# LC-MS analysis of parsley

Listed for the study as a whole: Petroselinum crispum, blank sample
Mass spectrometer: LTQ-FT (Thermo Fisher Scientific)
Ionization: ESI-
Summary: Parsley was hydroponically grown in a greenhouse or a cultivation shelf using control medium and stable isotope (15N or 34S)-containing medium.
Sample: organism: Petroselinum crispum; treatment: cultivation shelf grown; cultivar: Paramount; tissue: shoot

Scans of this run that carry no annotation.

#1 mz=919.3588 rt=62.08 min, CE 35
457.4917 9
563.1812 81
574.3842 7
591.6349 7
635.4675 7
707.4964 9
763.7222 13
775.5042 9
804.3455 7
805.3935 7
817.1380 13
835.5367 13
859.3203 11
874.0469 11
875.4310 100
887.3373 7
900.8720 13
913.0641 11

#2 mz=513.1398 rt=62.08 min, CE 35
163.0455 32
164.0701 14
186.0211 5
195.1814 6
318.0956 9
329.2401 7
349.1508 24
350.0809 100
368.4466 4
372.0243 4
394.3491 9
426.6816 6
445.2462 6
469.4680 16
470.3369 38
476.2982 15
478.2449 33
483.9907 6

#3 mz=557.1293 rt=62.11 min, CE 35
471.1641 3
513.1874 100

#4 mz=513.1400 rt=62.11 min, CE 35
163.0308 39
325.2576 2
329.2247 2
349.1075 100
367.1454 3
453.1712 5
467.0138 2
469.3130 44
495.3813 7

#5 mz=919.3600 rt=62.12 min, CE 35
301.3722 6
373.4219 8
545.3171 32
553.4382 6
563.1636 32
605.1572 14
687.8137 17
707.5139 5
717.3568 11
831.8223 18
833.7653 6
847.4645 19
856.3337 5
857.6987 7
875.1584 100
875.9101 6
897.5040 26
901.2628 15

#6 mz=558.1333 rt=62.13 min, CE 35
472.1223 3
514.1718 100
540.3532 2

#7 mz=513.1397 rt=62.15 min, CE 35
162.9446 52
271.2146 3
338.3339 2
343.3451 2
349.1371 100
424.9703 3
427.1495 3
469.2690 55
471.3391 2
476.3426 3
477.1044 3
494.5445 3
495.1680 3

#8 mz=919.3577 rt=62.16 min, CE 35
396.4635 9
539.2607 17
563.3063 40
587.3665 35
588.4292 16
605.1774 9
617.1968 11
619.8710 10
658.5192 10
749.2246 16
815.7653 12
856.8101 8
874.7991 62
875.5295 100
883.5039 18
893.6469 21
900.9695 32
902.8196 19

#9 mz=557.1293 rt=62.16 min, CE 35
512.0331 3
513.2237 10
514.2592 100
520.2170 2
540.4777 7

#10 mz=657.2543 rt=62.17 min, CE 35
490.2319 2
513.1225 2
534.3488 5
537.4009 6
553.4149 6
579.2489 3
581.4003 35
597.2015 2
607.4289 7
613.3807 3
625.3571 100
629.3856 3
638.9092 2
639.5464 2

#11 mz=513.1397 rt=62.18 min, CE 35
153.0780 6
162.9957 47
164.0189 12
229.8944 7
268.2028 20
268.9194 6
331.3292 6
340.1533 9
349.1819 51
350.2262 100
440.4210 7
453.3514 12
468.2716 12
470.1094 67
476.2766 8
478.1721 34
495.3080 9
496.5095 14

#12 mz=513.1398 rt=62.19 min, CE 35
163.0199 50
325.3695 2
349.1097 100
437.3237 3
453.2017 2
455.1711 3
467.3076 5
469.2070 55
477.2901 5
494.6605 7

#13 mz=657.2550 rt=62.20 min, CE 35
534.2258 8
537.3045 8
553.3643 7
579.4044 2
581.4357 32
585.3058 2
597.4101 3
607.3176 7
613.4553 3
625.3376 100
639.2548 4

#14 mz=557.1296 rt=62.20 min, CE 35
349.8344 3
472.1698 2
512.3830 2
513.4630 9
514.2525 100
540.4949 3

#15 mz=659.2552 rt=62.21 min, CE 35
492.1924 6
536.1939 30
539.3113 4
555.3398 5
565.2830 5
581.2360 4
582.4259 14
583.4188 22
585.4850 4
587.2020 4
597.1324 3
599.4791 6
608.3361 4
615.3181 100
625.4482 3
626.3622 30
627.2700 57
641.0246 6

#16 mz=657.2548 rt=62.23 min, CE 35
513.3283 2
534.2915 6
537.3395 7
553.3821 7
579.2609 2
581.3356 35
585.1824 2
597.3466 2
607.3359 10
613.2690 5
625.2993 100
639.2805 3

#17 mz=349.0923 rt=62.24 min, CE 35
118.9450 3
144.9040 8
163.1145 6
200.9958 100
286.1671 3
303.1284 8
305.1304 4
314.0619 2
330.2994 4
331.2520 4
333.2671 3

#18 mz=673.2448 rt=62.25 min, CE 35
518.3646 3
522.2421 3
550.2419 100
628.7322 4
641.3148 14
650.7742 16
655.1976 22

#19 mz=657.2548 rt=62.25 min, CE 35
281.0999 3
458.3429 2
534.3101 3
535.2209 6
538.4450 5
553.2476 4
554.3539 7
581.4547 11
582.3233 35
598.3553 2
607.1754 3
608.2850 8
614.3405 10
625.4053 37
626.2683 100
628.8301 2
630.4777 2

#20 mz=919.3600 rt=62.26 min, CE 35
382.2160 28
386.0102 15
444.2297 17
503.3174 43
560.4078 15
563.3496 30
564.7162 27
605.5181 15
635.1508 23
663.4242 15
759.1670 32
784.5898 16
822.9390 22
858.2306 28
875.6828 24
876.5197 100
884.5020 47
888.2947 22

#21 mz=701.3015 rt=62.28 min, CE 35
557.3420 100
599.3195 67
639.3724 13
641.3420 3
657.3262 4
683.3795 4

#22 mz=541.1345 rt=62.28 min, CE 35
193.1674 3
339.2841 3
349.2050 5
359.2028 2
370.2249 4
455.2952 4
463.8581 9
481.7890 3
483.1845 4
495.4307 43
497.3348 100
499.4112 4
505.1946 5
522.6326 6
523.4544 4

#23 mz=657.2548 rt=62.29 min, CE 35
504.3596 2
535.4038 3
538.5150 5
554.4897 8
582.2640 48
598.1900 3
607.0945 2
608.2700 10
611.5815 2
612.3165 2
614.2336 6
625.4606 24
626.4310 100
630.3902 6
640.3193 6

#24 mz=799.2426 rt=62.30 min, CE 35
439.3145 16
545.5138 100
563.5062 29
605.2668 34
623.7203 28
627.2177 15
630.3286 17
631.1254 17
678.0719 23
704.0870 16
712.2676 17
723.2928 22
737.4462 48
738.9636 19
754.5250 41
755.4133 52
780.2151 28
781.4891 23

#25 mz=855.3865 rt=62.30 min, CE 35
497.2697 16
503.1589 20
545.2364 64
565.1980 34
631.2168 29
636.8632 24
677.3113 35
720.8111 31
734.2180 18
738.4866 21
740.6508 23
752.4655 16
759.6230 16
807.5721 26
809.3504 24
821.4313 16
823.3532 35
837.0699 100

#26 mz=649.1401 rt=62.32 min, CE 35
443.7008 2
473.1978 3
587.3071 5
605.2715 100
613.4221 3
631.0112 3

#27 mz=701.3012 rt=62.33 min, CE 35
557.3450 100
599.3849 52
639.2966 6
641.3275 3
683.3465 2

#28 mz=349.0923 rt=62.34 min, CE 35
118.9481 4
144.9847 8
163.2127 3
201.0013 100
289.1820 4
295.3020 3
303.2475 7
304.9614 6
313.3354 5
314.1243 2
321.1401 3
330.2528 5
333.3904 2

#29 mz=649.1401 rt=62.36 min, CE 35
605.3339 100
630.9456 4

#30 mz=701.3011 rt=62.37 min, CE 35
557.4189 100
599.3214 56
639.4600 10
657.2919 2
683.3159 2

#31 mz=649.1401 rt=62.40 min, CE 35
563.3290 3
602.4706 2
605.2649 100
617.2552 3
630.4172 2
631.3017 3

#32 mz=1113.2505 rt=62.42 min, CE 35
599.4213 16
611.6595 8
656.8984 22
750.4122 5
794.3956 6
801.0405 6
839.2911 17
867.5491 3
926.5831 5
1025.3325 100
1027.0791 12
1034.3464 7
1046.8506 5
1051.6954 4
1052.4746 3
1068.6375 15
1069.2925 72
1095.5151 12

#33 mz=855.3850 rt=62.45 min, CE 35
269.1607 31
543.4081 35
545.0693 33
563.4799 33
605.2932 20
617.8832 23
674.3527 21
706.6678 24
723.3272 44
724.5513 100
755.2858 32
781.5898 46
795.1968 23
811.3840 32
825.2983 39
832.0693 38
836.3569 48
837.5122 24

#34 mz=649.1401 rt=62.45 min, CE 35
243.0922 4
420.2593 4
454.4548 4
467.2257 9
491.3965 4
556.2637 7
578.5153 9
589.3954 4
590.7414 3
603.5433 6
605.4841 47
606.2806 100
610.2417 14
617.9416 8
620.8533 6
621.5613 4
628.1946 19
631.9702 20

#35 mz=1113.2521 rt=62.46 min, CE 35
657.3019 6
839.6428 4
840.2930 3
861.2258 3
863.6819 3
914.9633 12
949.7211 3
961.5256 2
983.4130 11
999.2319 5
1011.2700 3
1025.2817 100
1055.8363 7
1068.9421 73
1094.3586 4

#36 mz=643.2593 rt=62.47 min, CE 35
555.5562 2
559.0340 3
567.3813 15
581.4541 2
593.0444 3
596.7615 3
599.3902 100
610.3019 3
611.3926 28
625.3397 6

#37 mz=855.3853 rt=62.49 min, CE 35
269.1323 11
306.0210 13
348.1618 6
515.2526 11
539.5902 17
563.1958 35
629.6248 14
753.8839 15
765.3439 11
769.5541 9
791.2554 26
798.5135 9
803.6744 21
809.6943 6
811.2042 100
823.6452 27
832.5308 32
837.2985 10

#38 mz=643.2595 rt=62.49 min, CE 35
435.2415 3
549.5274 3
567.3619 8
599.3879 100
610.5221 4
611.3449 26
625.3229 5

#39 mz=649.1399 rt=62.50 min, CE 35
191.0639 5
257.1449 4
375.8304 5
444.0857 3
447.4219 8
477.1941 3
505.6979 3
558.6705 3
560.5510 7
565.3462 3
569.5847 4
580.7343 5
587.1832 4
606.1486 100
622.2787 3
628.1650 6
631.9628 5
632.5715 6

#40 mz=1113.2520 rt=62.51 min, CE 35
545.1140 7
639.2944 2
657.2792 39
725.5406 6
815.1527 4
839.3884 23
952.8401 2
983.0721 8
1025.2675 100
1069.2683 67
1094.8563 9
1095.5769 2

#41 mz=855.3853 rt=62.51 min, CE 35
268.9025 56
306.0842 82
400.2911 36
547.4133 25
560.3361 41
564.3648 67
670.5161 22
711.9360 63
793.1439 80
794.5201 28
796.9803 51
812.2586 50
814.6804 100
817.5563 30
824.3708 61
834.4002 21
838.0047 87
838.6901 46

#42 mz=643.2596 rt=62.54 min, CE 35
210.1021 3
264.1428 5
335.1265 5
508.5585 2
554.2233 4
559.5157 3
567.2403 3
568.4371 6
582.3508 7
600.3441 100
605.6420 4
608.2800 3
611.1138 7
612.4437 17
616.5145 5
622.8153 3
624.0726 2
626.4584 4

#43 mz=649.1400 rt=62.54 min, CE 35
232.0103 5
327.4044 7
455.2630 6
470.3712 7
475.8918 3
500.9918 5
521.2480 3
527.5536 3
530.3091 6
568.6238 5
577.4381 7
587.5294 6
588.2971 3
603.6375 8
605.5174 25
606.3458 100
628.2170 8
632.0784 3

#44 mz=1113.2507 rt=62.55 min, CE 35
759.8795 4
813.4906 5
861.4999 4
862.4493 6
902.7733 3
906.1682 10
984.6201 5
1026.2140 100
1051.7722 11
1068.9330 8
1070.1956 51
1083.0901 16
1086.4546 5

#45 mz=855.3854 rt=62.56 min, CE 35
308.3257 9
374.9931 9
417.3762 25
539.2778 15
564.2328 20
613.0312 44
620.1995 25
621.3559 24
653.0533 24
730.0831 45
760.2261 24
781.6253 8
794.3463 20
812.8636 9
824.5660 74
828.7916 14
836.9080 76
838.1766 100

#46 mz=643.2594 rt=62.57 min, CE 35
335.1711 10
371.0295 3
487.2909 3
521.0944 3
543.3328 4
544.0513 3
560.5370 7
568.4913 7
583.4835 3
599.3362 10
600.4200 100
601.6363 4
608.4830 4
611.4836 3
612.4464 7
622.1003 5
625.9604 6
626.5921 3

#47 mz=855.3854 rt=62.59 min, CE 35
461.4551 46
481.5571 34
496.3800 32
521.1290 40
526.3777 29
563.2881 30
564.4205 21
698.2833 30
700.1026 91
706.7261 19
749.6777 19
793.3624 37
796.8881 25
810.3246 22
812.4294 70
824.2232 91
834.2974 100
837.2003 59

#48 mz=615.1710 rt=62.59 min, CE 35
211.2146 6
307.1769 12
427.2871 51
451.1289 18
469.2912 72
471.2166 100
509.2462 16
510.4700 5
513.3538 18
542.3170 6
553.1826 46
555.1596 10
569.3271 5
571.3289 18
585.7473 6
592.5317 6
596.4376 16
597.3623 28

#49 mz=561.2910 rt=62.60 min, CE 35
253.1691 2
329.2970 3
357.2374 4
393.2044 4
417.2455 17
499.5364 4
509.5236 2
515.3911 100
517.5003 2
525.1216 4
543.1968 15

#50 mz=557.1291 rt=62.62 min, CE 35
471.2563 3
513.2336 100

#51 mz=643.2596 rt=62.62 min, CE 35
228.2210 2
272.1916 6
335.1384 10
371.2469 5
521.0215 4
524.4922 7
532.1258 5
567.3682 2
568.8494 4
583.8077 2
599.1785 3
600.3981 100
611.4528 4
612.4280 18
621.8101 5
625.5989 8
626.5262 9

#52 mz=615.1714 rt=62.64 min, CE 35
307.1940 23
325.2465 7
349.1808 10
425.1296 5
427.3476 48
451.3063 28
469.2225 100
471.2396 65
509.3003 16
513.1329 31
542.3809 6
553.4456 10
570.3911 16
571.4169 19
579.4409 5
585.1387 13
596.6483 12
597.4142 23

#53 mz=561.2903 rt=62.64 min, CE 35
189.0660 3
265.1071 3
288.9988 2
342.1815 4
417.4250 3
441.4609 6
443.1620 6
445.2673 4
465.4230 3
473.3469 2
515.3358 100
517.2604 5
543.2714 10
545.0836 4

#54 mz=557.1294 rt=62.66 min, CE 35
349.0878 3
471.2023 2
513.2318 100

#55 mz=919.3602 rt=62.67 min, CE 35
501.2702 17
589.1868 19
663.1908 27
685.8777 32
691.5998 46
715.4952 30
814.5386 15
841.5317 26
867.1905 15
874.8060 79
875.5386 100
876.5850 20
883.5031 46
889.5409 25
891.3786 23
900.2645 17
901.0228 58
902.0085 22

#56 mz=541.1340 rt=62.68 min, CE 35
325.3677 8
375.3149 4
383.1951 4
397.3495 4
425.2913 9
437.5036 10
450.4992 4
455.1511 4
490.0190 7
495.3868 55
497.1116 100
497.7797 10
503.2564 11
505.2452 12
506.2256 5
512.5516 4
523.2945 12
524.5406 9

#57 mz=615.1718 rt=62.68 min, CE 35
253.1111 10
307.2001 21
325.1940 10
349.3019 7
388.9545 8
425.2081 8
427.3019 38
451.1714 37
469.2610 100
471.2879 43
509.2990 19
513.2178 19
553.3832 9
568.7766 13
570.2617 11
571.2614 25
587.4034 13
597.3366 27

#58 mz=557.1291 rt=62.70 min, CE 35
471.1841 2
513.1295 100

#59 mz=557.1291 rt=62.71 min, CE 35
513.1403 8
514.2446 100
539.6825 3
540.3527 3

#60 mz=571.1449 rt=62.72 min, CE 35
187.1252 4
307.2848 4
427.3686 9
453.0167 4
471.2541 100
483.4941 4
495.2650 25
499.3024 3
526.6745 3
527.3688 21
539.1522 68
552.8647 4

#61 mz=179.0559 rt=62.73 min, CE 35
58.9883 2
86.9053 3
99.0481 3
106.9544 4
112.9009 4
116.9720 7
118.8727 11
130.8579 4
135.0234 13
135.9602 6
141.1764 5
143.0179 9
147.1726 3
149.1940 4
158.9441 7
161.0246 100
164.1049 39

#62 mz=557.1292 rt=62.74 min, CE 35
349.4259 3
472.2200 5
513.0778 4
514.1407 100
539.1588 2
540.4441 4

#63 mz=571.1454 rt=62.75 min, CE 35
187.0059 5
307.2278 4
407.2997 4
427.3036 15
453.1552 6
471.2616 100
484.5363 5
495.3098 13
497.4244 2
525.1234 5
527.2733 15
534.8381 3
539.0096 85
552.5086 3
553.4592 4

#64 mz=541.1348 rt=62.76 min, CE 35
191.0399 7
261.2957 4
333.1285 3
345.1339 3
417.2868 4
425.4098 3
437.3337 3
439.3270 8
455.3316 5
464.1305 4
467.7310 5
478.3466 3
479.3069 6
480.2572 5
495.3857 12
497.1829 100
498.0712 5
523.2085 12

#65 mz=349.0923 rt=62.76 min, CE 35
144.9683 4
201.0455 100
281.2159 2
303.1747 8
305.0988 7
313.0530 8
314.0836 4
317.3097 2
330.2840 6
331.2539 10
347.2050 2

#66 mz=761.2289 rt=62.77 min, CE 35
269.1566 19
445.4517 34
460.4194 21
483.2346 100
484.1896 79
485.1836 56
500.4833 31
582.2468 26
587.3214 31
605.5113 27
615.4086 23
633.4612 24
641.2390 27
643.0664 40
716.7112 25
729.4174 85
739.0145 50
743.5144 27

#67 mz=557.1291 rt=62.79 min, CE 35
432.3652 4
472.3229 2
513.6654 29
514.3426 100
522.1530 2
539.2957 2
557.1306 3

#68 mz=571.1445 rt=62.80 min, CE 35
163.0519 4
407.2255 3
427.2830 18
453.1116 9
471.2131 100
495.2184 9
511.3665 2
525.0415 3
527.2671 21
539.1386 71
549.1496 3
552.9884 4

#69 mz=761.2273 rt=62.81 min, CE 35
483.2917 100
484.4191 47
485.4794 30
564.0995 16
587.3127 26
605.3002 10
608.1967 12
610.3700 13
631.3459 24
632.4594 20
633.3040 14
638.7132 9
672.9158 9
683.0018 11
717.3640 59
725.5825 11
738.7712 33
743.5222 47

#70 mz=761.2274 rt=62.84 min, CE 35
293.2829 22
323.3862 31
391.2484 24
483.3656 72
484.2997 46
485.3838 31
517.1905 33
563.1404 35
587.2636 36
605.0029 18
633.4832 15
687.1234 13
699.5319 25
709.9651 14
716.6993 100
717.5447 45
719.3641 15
739.3022 21

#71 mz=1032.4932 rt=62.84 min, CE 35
306.1656 47
356.1854 10
374.2642 7
714.7804 10
723.5705 13
758.9036 7
829.2100 11
841.5149 23
867.5380 16
903.5555 69
952.2800 53
954.7325 7
970.6093 93
978.3149 37
988.2805 13
996.5525 88
1013.0793 13
1014.4503 100

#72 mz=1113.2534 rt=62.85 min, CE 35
615.8877 10
657.1837 13
658.3244 23
699.9853 7
749.4877 2
862.0239 15
869.1936 8
903.6877 6
910.0413 6
940.3586 5
1008.4663 6
1025.0671 3
1026.1708 100
1027.9254 18
1051.7722 16
1070.0654 42
1080.8337 8
1095.4572 5

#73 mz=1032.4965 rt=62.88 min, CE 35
306.1704 53
348.2920 5
374.1575 14
484.3172 4
485.1542 4
697.5905 4
759.4489 6
774.6607 6
831.7651 7
903.4270 19
952.5155 9
970.5994 100
978.5735 7
996.3677 21
1000.3708 8
1003.7797 7
1014.2285 42
1014.8547 12

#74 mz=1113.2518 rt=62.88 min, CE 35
493.4574 5
494.3057 5
612.8146 5
657.9824 4
779.8046 10
805.3544 5
836.3704 8
874.5612 9
983.0776 9
984.2308 10
1025.6760 100
1026.2898 62
1027.7028 19
1052.4645 6
1069.0287 13
1069.9409 33
1070.5618 8
1096.5181 4
